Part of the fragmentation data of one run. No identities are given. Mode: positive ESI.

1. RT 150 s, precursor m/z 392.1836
86.0979|29
104.0517|31
120.0817|41
133.0673|25
166.0872|33
209.0933|34
215.1073|19
216.0883|100
217.0935|22
228.1330|27
230.1043|29
240.0912|34
243.1323|32
244.1620|22
245.1139|57
279.1339|18
280.1390|26
300.1063|73
301.1097|27
374.1675|35
390.1639|20
392.1877|78

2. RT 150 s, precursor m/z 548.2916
86.0985|18
120.0831|13
175.1075|15
185.0938|32
201.1223|81
202.1237|12
203.1020|29
219.1345|13
220.1366|12
229.1163|38
284.1627|17
302.1721|11
312.1549|15
320.1858|28
330.1674|37
413.2028|12
431.2189|23
526.9860|12
530.2872|18
545.2772|10
546.2732|18
548.2883|100

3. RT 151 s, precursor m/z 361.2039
84.0453|14
86.0972|42
116.0677|12
120.0815|43
158.0931|27
175.1183|16
176.1044|16
185.1667|9
201.1265|19
215.1134|26
215.1379|20
221.1289|100
222.1336|23
229.1158|59
242.1463|10
243.1341|43
249.1215|68
306.1402|13
345.2249|10
352.1991|20
359.2322|22
361.2050|55

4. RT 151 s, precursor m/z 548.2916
86.0990|12
130.0853|13
159.0779|15
159.0940|12
175.1082|11
183.1540|12
185.0952|11
201.1232|100
203.1045|16
219.1310|17
229.1108|11
312.1528|12
330.1663|45
331.1664|13
413.2034|22
431.2177|20
512.2796|20
530.2765|12
545.2587|27
545.2893|27
546.2443|12
548.2961|76

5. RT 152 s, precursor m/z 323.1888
84.0829|29
86.0976|53
89.0723|22
120.0835|64
132.0857|24
147.1156|50
159.0919|23
172.1054|23
177.1032|53
181.0930|49
183.0744|19
201.0941|18
204.1132|22
205.1000|30
207.0829|17
237.1292|19
260.1964|23
275.1187|18
302.0922|20
315.1843|24
321.1640|19
323.1915|100

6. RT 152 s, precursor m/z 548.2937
84.0850|16
86.0981|12
116.0705|13
120.0831|16
136.0768|22
187.1455|14
201.1235|35
203.0982|17
229.1171|16
284.1637|12
320.1835|20
412.2179|14
413.1959|18
431.2079|16
501.2708|18
545.2090|13
545.2521|28
545.2960|17
546.2234|16
546.2661|29
546.3125|20
548.2985|100

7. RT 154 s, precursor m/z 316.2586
86.0974|20
101.0216|9
116.0714|82
116.1100|23
130.0494|13
133.1316|12
136.0742|8
148.0977|16
156.0750|12
156.1393|24
172.0955|22
183.1544|11
184.1348|13
197.1082|12
198.0739|10
200.0879|8
209.1393|13
215.1454|8
227.1812|10
244.1658|8
266.0147|10
316.2599|100

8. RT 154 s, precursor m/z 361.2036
86.0984|75
116.0723|37
120.0795|89
129.1030|41
136.0748|58
143.1196|33
175.1182|32
189.1190|26
192.1140|24
201.1231|27
217.1355|24
221.1266|100
229.1179|39
231.1713|27
243.1170|25
246.1438|26
247.1111|81
249.1234|54
261.1401|24
342.2433|38
359.2188|31
361.1995|48

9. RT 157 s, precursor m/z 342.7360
84.0817|23
85.0863|9
86.0985|100
87.0981|13
116.0697|30
120.0808|14
128.0426|10
129.1010|16
130.0669|14
147.1143|25
155.1212|9
161.1381|12
199.1449|17
199.1796|49
215.1382|24
226.1610|11
227.1740|30
244.1657|80
265.1806|10
325.6533|9
341.1233|15
342.7339|25

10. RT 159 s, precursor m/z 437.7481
84.0863|26
86.0997|100
116.0714|26
120.0796|43
136.0740|38
143.1198|28
187.1048|34
213.1231|63
214.1600|27
215.1048|35
229.1149|48
254.1500|43
258.1450|24
259.1358|25
276.1514|45
328.2070|30
329.1827|57
329.6868|32
383.2224|24
435.2567|28
436.2294|36
437.7458|52

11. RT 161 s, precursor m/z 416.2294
86.0970|46
120.0847|17
121.0863|17
134.0616|31
160.0074|18
170.1015|17
183.1190|27
187.0710|24
200.1365|22
216.1220|52
217.1547|22
229.1398|20
235.1243|19
247.1280|25
277.0620|18
301.1465|27
305.1454|22
315.1327|21
399.1569|21
414.1000|19
414.1811|30
416.2331|100

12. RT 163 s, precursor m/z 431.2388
86.0999|69
110.0732|62
116.0702|54
119.0677|25
120.0776|24
129.1036|26
130.0834|24
141.1063|30
159.0906|40
171.1113|32
172.1106|24
173.1294|48
204.1400|28
215.1361|46
234.1411|39
257.1344|38
285.1327|33
369.1691|24
414.2143|42
415.2462|66
423.1863|32
431.2396|100

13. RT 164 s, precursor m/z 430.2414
84.0825|53
86.0985|100
110.0701|46
120.0824|87
136.0732|54
143.1156|55
173.1256|43
183.0754|42
187.1381|42
201.1241|89
213.1659|52
215.1416|61
219.1325|38
226.1173|44
229.1541|45
247.1097|42
287.1461|43
300.1683|38
316.1635|45
338.2062|41
371.1602|40
378.1647|42

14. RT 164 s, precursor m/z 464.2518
86.0983|64
120.0805|61
130.0487|23
136.0746|56
175.0847|25
175.1223|22
183.1506|21
185.1674|100
195.0822|21
197.1299|35
205.0985|21
213.1604|90
229.1529|21
289.1585|22
307.1740|53
312.2270|79
326.1437|24
356.7131|24
357.2158|23
369.2058|21
462.2439|40
464.2498|80

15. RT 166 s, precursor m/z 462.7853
86.0985|32
183.1468|21
184.0750|18
185.1633|71
201.1216|30
202.1259|25
213.1598|100
214.1662|22
229.1172|21
229.1541|23
230.1190|25
231.1657|36
232.1762|22
279.1318|19
307.1717|23
312.2277|53
356.7060|45
357.2078|20
460.2801|40
461.2357|20
461.2808|28
462.7844|27

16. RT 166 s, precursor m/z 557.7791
110.0738|23
120.0843|71
129.0983|21
169.1013|25
187.1057|20
191.1208|36
192.1236|32
201.1189|25
215.1374|55
219.1089|20
230.1192|35
282.0798|24
300.1513|19
318.1596|20
371.1168|18
468.2139|21
470.2672|36
490.7434|21
555.2589|25
555.3322|26
555.8015|24
557.7856|100

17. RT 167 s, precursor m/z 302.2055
86.0976|100
91.0530|22
116.0692|20
120.0816|33
129.1050|17
132.1013|29
137.0522|14
143.1182|96
144.1194|14
147.1119|36
169.1368|18
171.1142|71
174.0942|11
186.0119|15
189.1026|11
226.0920|16
266.1322|22
281.1017|14
283.1501|22
285.1235|14
293.6822|14
302.2098|50

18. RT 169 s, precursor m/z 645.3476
86.0965|37
185.0965|17
187.1434|53
213.0868|43
213.1242|20
215.1378|23
216.1452|22
230.1089|27
276.1282|23
287.1247|17
318.1327|80
320.1298|18
371.2012|17
376.1718|17
431.2249|23
474.2009|35
532.2379|19
642.2892|30
642.3486|60
643.3184|31
643.3506|39
645.3472|100

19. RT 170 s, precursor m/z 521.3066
86.0987|17
120.0811|30
136.0792|23
183.1478|14
185.0901|20
185.1277|40
201.1268|21
216.0978|13
272.1575|21
359.1801|15
385.7239|24
420.2453|14
429.2471|32
429.7449|19
498.4978|32
507.4985|22
512.2866|14
518.2842|27
518.9127|14
519.2436|26
519.2875|26
521.3061|100

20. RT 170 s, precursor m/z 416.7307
86.0975|12
102.0571|6
116.0699|7
129.1043|5
130.0645|7
130.0885|9
131.0808|17
132.0822|4
159.0908|36
170.0594|8
187.1083|25
201.0856|10
201.1245|7
229.1544|5
272.1770|6
288.1205|19
288.1633|5
316.1614|8
333.1913|21
414.2526|5
415.2170|5
416.7321|100

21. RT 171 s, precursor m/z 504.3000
86.0982|76
143.1179|27
159.1153|100
171.1097|47
187.1078|72
201.1182|24
211.1128|33
233.1509|25
243.0771|22
256.1248|25
270.1811|38
274.1373|36
355.2025|24
373.2076|36
383.2649|27
384.2553|23
417.2621|24
472.2781|32
501.3221|25
502.2741|41
502.3298|32
504.2975|87

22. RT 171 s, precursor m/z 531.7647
86.0974|45
110.0726|23
120.0840|57
159.0719|27
166.0861|61
173.1279|26
189.1263|23
201.1258|33
213.1202|54
213.1517|29
225.1706|33
270.1879|26
284.2022|23
317.1472|29
351.1569|28
385.2103|54
385.7007|42
394.2131|38
449.2297|57
529.2899|68
529.3376|25
531.7675|100

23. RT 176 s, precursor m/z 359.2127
86.0955|27
116.0703|36
120.0837|100
129.1029|32
135.0840|15
136.0784|19
147.0772|16
156.0774|14
187.1040|16
189.1296|19
190.1221|16
196.1441|22
201.1379|26
217.1279|20
224.1389|16
244.1617|33
247.1393|42
263.1392|32
340.1625|22
352.1192|15
353.2005|17
353.8656|18

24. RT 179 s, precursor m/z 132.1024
78.9970|9
86.0983|100
112.0086|12
130.0323|5
132.1017|95

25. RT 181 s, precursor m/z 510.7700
86.0971|14
120.0819|30
129.1041|15
130.0641|14
136.0744|13
174.0888|17
187.1086|23
199.1447|17
200.1464|19
213.1214|69
215.1442|23
217.0892|19
264.1121|14
303.1809|14
314.2116|16
314.6971|14
332.8224|13
345.1867|15
364.2119|14
500.2682|20
508.2778|22
510.7698|100

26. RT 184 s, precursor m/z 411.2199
86.0988|42
120.0818|100
121.0873|8
129.1038|21
132.0829|9
141.1003|8
159.0911|28
170.0681|9
184.0735|10
185.1598|8
213.1230|13
217.0165|7
233.1628|52
234.1657|15
244.1352|8
261.1582|25
262.1466|10
351.1972|7
375.1971|12
409.1488|8
409.2400|8
411.2179|57

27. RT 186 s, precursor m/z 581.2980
84.0454|9
86.0990|11
118.0879|12
120.0812|100
130.0666|10
265.1526|56
266.1532|11
283.1569|10
385.2155|33
393.2157|11
449.2284|42
449.7236|18
509.2667|13
522.7586|80
523.2616|44
523.7632|9
572.2910|18
572.7916|9
575.2910|10
578.3218|11
579.3049|11
581.2984|91

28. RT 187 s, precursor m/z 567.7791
118.0890|28
120.0612|30
120.0818|100
153.9035|16
159.1087|21
169.0494|17
187.0762|20
201.1225|21
230.1237|19
233.1326|21
235.1227|17
236.1056|16
265.1561|47
270.1102|17
385.2216|27
423.2242|17
463.2425|18
486.3007|20
507.7726|16
559.2662|29
563.0183|16
565.3139|18

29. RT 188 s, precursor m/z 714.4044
116.0714|9
159.0905|5
187.1446|11
215.1394|45
216.1387|5
254.1503|7
270.0856|5
272.1761|5
330.1674|6
357.2501|6
387.1909|5
500.2689|21
501.2680|7
710.8589|7
711.2990|5
711.3560|10
711.4146|5
711.8659|6
712.3197|7
712.4128|10
712.8305|9
714.4022|100

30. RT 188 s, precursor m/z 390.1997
84.0475|20
86.0983|41
120.0817|45
130.0550|14
143.1141|14
166.0857|29
188.0688|19
191.1201|39
201.1181|15
213.1610|13
219.1107|13
221.1541|12
229.1142|14
273.1669|23
278.1213|21
313.1571|13
325.1874|13
339.1762|12
367.2425|13
371.1273|17
388.2257|37
390.1945|100

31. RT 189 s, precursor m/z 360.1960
86.0975|40
104.0544|11
116.0710|16
118.0853|9
130.0855|10
156.0773|9
199.1782|27
201.1106|21
202.1009|9
215.1191|10
227.1701|28
229.0997|18
229.1533|100
243.1131|9
245.1886|17
286.1052|9
325.2168|9
327.0986|10
346.1260|9
358.1917|15
358.2666|23
360.1984|76

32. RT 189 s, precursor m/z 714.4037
120.0842|13
136.0743|8
187.1444|13
215.1387|65
226.1197|9
254.1469|9
286.1316|9
357.2477|9
387.1914|13
500.2663|19
501.2548|11
577.3644|8
602.6765|8
686.2853|8
711.3700|30
711.8414|13
711.8821|17
712.3202|20
712.3794|16
712.4332|18
712.8436|13
714.3994|100

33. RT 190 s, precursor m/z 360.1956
84.0815|6
86.0972|30
104.0528|14
116.0630|6
132.1016|18
183.1159|9
184.1183|6
199.1781|11
201.1122|15
215.1194|13
227.1375|8
227.1756|10
228.1224|6
229.0997|17
229.1531|87
230.1603|13
231.0793|8
345.2101|7
358.2124|6
358.2402|10
358.2766|10
360.1940|100

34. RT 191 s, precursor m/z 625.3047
116.0707|27
120.0796|37
136.0748|44
173.1109|17
183.1503|28
187.1060|100
201.1245|15
207.1017|14
213.1231|29
215.1373|21
225.1652|18
229.1557|31
235.1163|15
304.1693|17
325.1837|19
384.1541|15
439.2079|19
605.3699|19
622.0243|55
623.2246|18
623.3646|22
625.2961|89

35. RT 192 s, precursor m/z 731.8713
120.0784|7
129.1067|9
136.0766|45
141.0630|7
181.0995|9
221.1259|12
228.1304|7
249.1267|14
249.1586|21
262.1389|8
277.1555|11
291.1637|9
329.1484|10
360.1774|8
405.2174|13
420.2083|13
421.2116|7
517.2181|8
534.2385|11
647.3477|14
729.3964|23
731.8672|100

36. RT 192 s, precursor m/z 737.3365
120.0826|58
147.1147|59
159.0936|43
213.1194|65
215.1441|43
229.1578|43
243.1276|41
298.2887|39
299.1730|39
376.2190|40
381.1778|42
391.1819|44
465.5559|39
567.2076|40
688.3659|40
733.0356|48
733.3616|70
733.6948|48
733.8080|66
734.3625|89
735.3336|100
735.4047|56

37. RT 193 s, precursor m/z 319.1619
86.0888|17
110.0706|31
110.9818|13
120.0819|29
136.0901|14
166.0597|15
169.0954|14
191.0943|14
219.1154|17
222.1128|75
249.0943|20
256.1126|15
259.1026|23
272.1675|20
277.0369|18
281.1234|16
285.1241|14
294.1387|13
296.1763|18
298.0290|17
301.1097|17
319.1597|100

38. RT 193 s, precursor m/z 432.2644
86.0979|66
116.0687|14
120.0802|46
129.1016|22
132.0985|18
136.0768|75
157.1312|16
159.0910|16
187.1055|28
201.1219|16
216.1214|54
231.1657|22
251.1019|19
260.1949|29
277.1504|21
279.0953|14
301.1273|23
335.1616|16
350.1663|17
412.1530|19
430.2416|21
432.2663|100

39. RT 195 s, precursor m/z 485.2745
86.0987|12
116.0687|5
125.0694|4
147.1124|7
173.1329|4
185.0892|4
199.1779|26
227.1740|43
228.1816|6
272.1561|7
284.1464|6
363.1889|4
371.1776|7
372.1908|100
372.6899|35
373.2003|16
373.6942|5
374.2094|6
460.2320|7
483.2371|5
483.5905|6
485.2714|21

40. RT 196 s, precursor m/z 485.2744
86.0977|35
120.0848|7
130.0901|5
145.0573|5
147.1167|6
155.0805|7
199.1793|43
209.1086|5
227.1754|55
251.1000|5
267.1132|5
272.1590|5
371.1585|5
372.1892|100
372.6897|43
373.2063|19
374.2038|5
482.2205|5
482.9198|9
483.2543|8
483.5878|8
485.2752|17

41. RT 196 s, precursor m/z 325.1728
78.0094|13
86.1023|14
116.0720|24
124.0374|13
126.0664|15
136.0780|22
147.0479|14
161.1341|14
164.0709|85
182.0814|100
183.0833|14
185.1339|18
194.0527|24
206.0493|14
213.1176|14
233.1473|22
262.1214|37
279.2239|15
308.1186|48
309.1261|17
309.8016|14
316.7483|15

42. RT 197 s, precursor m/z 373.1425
132.0838|9
132.1029|13
166.0829|9
168.1024|69
185.1354|9
188.0747|10
195.0563|9
229.0753|9
229.1247|11
229.1534|10
245.1279|9
263.1389|10
273.1420|29
274.1544|10
275.1738|12
276.1751|11
291.1623|23
293.1847|100
294.1877|31
348.2090|12
371.2045|14
371.2523|9

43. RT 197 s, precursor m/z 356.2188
84.0821|10
86.0982|17
87.0494|6
115.0398|9
116.0716|100
117.0769|14
159.9808|6
160.0696|6
171.0242|7
227.1731|11
241.0193|6
241.1525|14
242.1664|7
242.7623|8
245.1853|12
268.0750|8
271.0824|11
282.1733|6
308.1724|7
321.1808|7
354.1699|10
354.2074|10

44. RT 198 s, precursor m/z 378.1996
86.0978|8
115.0430|9
120.0807|22
143.1157|8
153.0880|8
171.1053|11
172.1148|12
185.1673|10
200.0402|10
207.1151|11
229.1533|43
230.1577|9
231.1478|8
263.1404|20
273.1872|12
281.1526|41
288.1239|8
336.7229|9
366.1791|11
375.7177|8
376.2292|35
378.1945|100

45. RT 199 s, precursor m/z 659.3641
86.0975|19
120.0819|15
129.0650|6
131.1168|16
157.0867|7
171.1097|9
197.1276|6
221.1259|10
225.1268|7
229.1555|10
242.1509|39
281.1573|5
313.0198|5
321.1646|5
341.1802|7
375.1625|5
397.2623|5
423.1866|6
454.1730|5
656.2874|6
657.3641|17
659.3641|100

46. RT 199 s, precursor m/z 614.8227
86.0987|53
110.0712|24
116.0713|17
157.0935|24
185.0866|22
186.1167|20
200.1038|26
217.1243|18
247.0820|16
296.1726|17
339.2294|17
341.0390|19
483.9499|23
513.7565|26
566.3079|20
570.3058|38
570.7865|45
606.8242|21
612.3612|17
613.1804|19
613.2962|22
614.8205|100

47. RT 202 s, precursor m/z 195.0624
94.0294|3
120.0777|3
124.9902|1
128.9870|2
135.0437|10
137.0984|2
153.0033|2
155.9711|3
171.0318|3
177.1091|3
183.0529|7
184.0742|4
195.0611|100

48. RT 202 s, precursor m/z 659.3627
136.0791|11
146.0611|8
159.0903|11
197.1232|7
201.1306|8
217.1214|9
223.1375|8
225.0877|9
242.1511|39
244.1219|8
258.1155|8
305.1328|8
378.1994|17
442.2751|10
451.2323|7
594.5273|8
655.8092|8
656.3631|8
656.8311|15
657.3878|16
657.8611|8
659.3623|100

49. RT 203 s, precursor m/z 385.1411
98.0631|2
102.9073|2
116.0715|9
121.0796|2
124.0760|6
126.0551|2
129.1043|3
173.0870|2
180.1016|64
181.1034|6
245.1349|3
245.1696|2
247.0595|2
260.0607|3
273.1262|3
303.1686|100
304.1725|13
305.1700|3
315.1983|2
363.7119|2
383.1820|4
385.1418|5

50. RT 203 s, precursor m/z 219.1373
107.0883|5
117.0705|7
137.1230|8
149.0949|16
150.9817|6
159.0774|6
163.0771|7
164.0816|5
174.0396|6
175.0765|9
177.0901|37
177.9532|4
190.1200|8
191.0396|6
191.1417|4
195.0605|8
198.0730|6
199.0272|5
203.1037|7
206.8655|8
217.0740|4
219.1344|100

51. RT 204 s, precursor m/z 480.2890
86.0982|43
120.0799|22
129.0989|15
185.1673|36
195.0641|15
199.1787|13
200.1422|17
213.1577|38
215.1188|15
215.1397|15
216.0933|13
219.1105|22
247.1365|12
283.1502|12
291.1187|12
305.1380|31
327.2166|14
372.2267|21
466.2420|12
468.7559|15
477.2979|25
480.2871|100

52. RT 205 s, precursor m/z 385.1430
93.0781|4
116.0722|21
117.0455|5
124.0787|10
159.1144|5
180.1008|91
181.1036|11
186.1590|4
197.0947|4
231.1087|4
240.1033|4
241.0823|4
244.8651|4
245.1230|8
279.0789|4
289.1819|5
303.1668|100
304.1717|25
305.1745|13
351.2200|5
377.8836|4
383.2107|13

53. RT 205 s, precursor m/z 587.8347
84.0792|27
86.0984|39
101.0691|23
147.1106|48
187.1450|35
202.0773|22
212.1010|22
215.1349|38
229.1532|29
303.1224|26
305.1376|32
325.2024|22
344.1389|28
359.1653|23
378.1305|22
413.1791|27
429.2168|23
580.6015|24
585.3106|49
586.2392|29
586.3065|42
587.8368|100

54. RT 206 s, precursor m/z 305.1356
120.0789|11
131.0885|10
143.1123|7
145.1073|11
150.0527|8
151.0019|7
170.1096|7
175.1202|7
180.1001|61
203.0214|7
203.1339|7
235.2259|9
257.1503|11
265.1409|11
271.0972|7
274.1011|7
288.1668|8
298.2262|7
303.0399|7
303.1199|11
303.1639|16
305.1358|100

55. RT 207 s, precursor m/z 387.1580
83.0901|1
86.0978|1
97.0327|1
116.0710|3
120.0813|3
121.0914|1
124.0772|4
126.0908|6
138.0903|1
156.1010|2
162.0905|2
175.1148|1
180.1013|100
180.1816|1
181.1040|8
273.1219|1
303.1695|12
304.1732|1
305.1863|19
306.1904|3
385.1857|2
385.2177|1

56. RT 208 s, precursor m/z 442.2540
86.0967|21
116.0722|51
118.0850|9
128.1101|8
183.1480|14
200.1281|30
211.1432|18
215.1389|84
228.1211|59
229.1213|8
229.1505|14
235.1459|13
324.2343|9
327.1884|100
328.1901|12
370.2483|9
387.2532|9
439.2947|9
440.2534|15
440.2932|24
440.7244|9
442.2558|13

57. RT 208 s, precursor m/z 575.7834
104.0553|15
116.0717|15
120.0810|100
130.0807|18
159.0898|16
180.1016|16
181.1046|22
183.1543|18
200.1364|19
225.1718|22
233.1657|17
235.1060|19
265.1526|33
385.2255|22
442.2625|17
443.7092|34
444.7061|18
517.2400|42
517.7383|26
573.3218|26
573.7952|17
575.7828|44

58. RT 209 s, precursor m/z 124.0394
75.0090|9
80.0513|8
84.9615|8
114.9675|8
120.9869|7
124.0410|100

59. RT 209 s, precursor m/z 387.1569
116.0710|3
120.0822|5
124.0785|4
126.0919|3
134.0971|12
134.1770|3
138.0914|5
147.1130|2
151.1278|2
180.1019|100
181.1067|12
239.1778|2
263.1429|2
273.0862|2
273.1325|3
287.1093|2
303.1671|8
305.1472|2
305.1838|25
306.1882|5
336.1976|2
385.2073|4

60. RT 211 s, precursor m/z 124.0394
123.0575|16
123.0805|3
123.1173|3
124.0396|100
124.0844|16

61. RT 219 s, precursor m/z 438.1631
116.0701|16
120.0825|14
129.1006|14
132.1085|14
183.1158|16
211.1433|16
229.1509|14
251.1808|33
269.1902|28
272.1773|14
287.1960|15
307.1028|19
364.0805|14
367.1877|14
369.2296|14
376.1458|14
383.2295|14
387.2477|24
420.1441|27
435.2512|19
436.2479|20
438.1662|100

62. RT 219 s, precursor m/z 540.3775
86.0973|10
120.0818|25
159.0925|9
180.1026|9
181.1386|9
185.1675|12
213.1618|14
215.1398|16
229.1545|100
230.1528|10
295.1636|12
296.1327|9
312.2332|8
328.2294|13
456.8486|9
479.2523|10
484.7197|9
498.5056|11
507.4948|39
538.2719|19
538.8295|9
540.3820|47

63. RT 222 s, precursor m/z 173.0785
109.9885|8
132.0025|13
133.9323|10
150.0180|10
159.0112|10
159.9548|8
165.0130|11
169.0963|13
173.0786|100

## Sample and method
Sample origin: Mus musculus
MS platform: maXis
Strain: C57Bl/6
Antibiotics: none
Extract: ethanol-water (9:1)
Material: feces
Treatment: high-fat diet
Health: Colon, NASH, obese
Method: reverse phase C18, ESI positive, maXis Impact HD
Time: 11 months
Dataset: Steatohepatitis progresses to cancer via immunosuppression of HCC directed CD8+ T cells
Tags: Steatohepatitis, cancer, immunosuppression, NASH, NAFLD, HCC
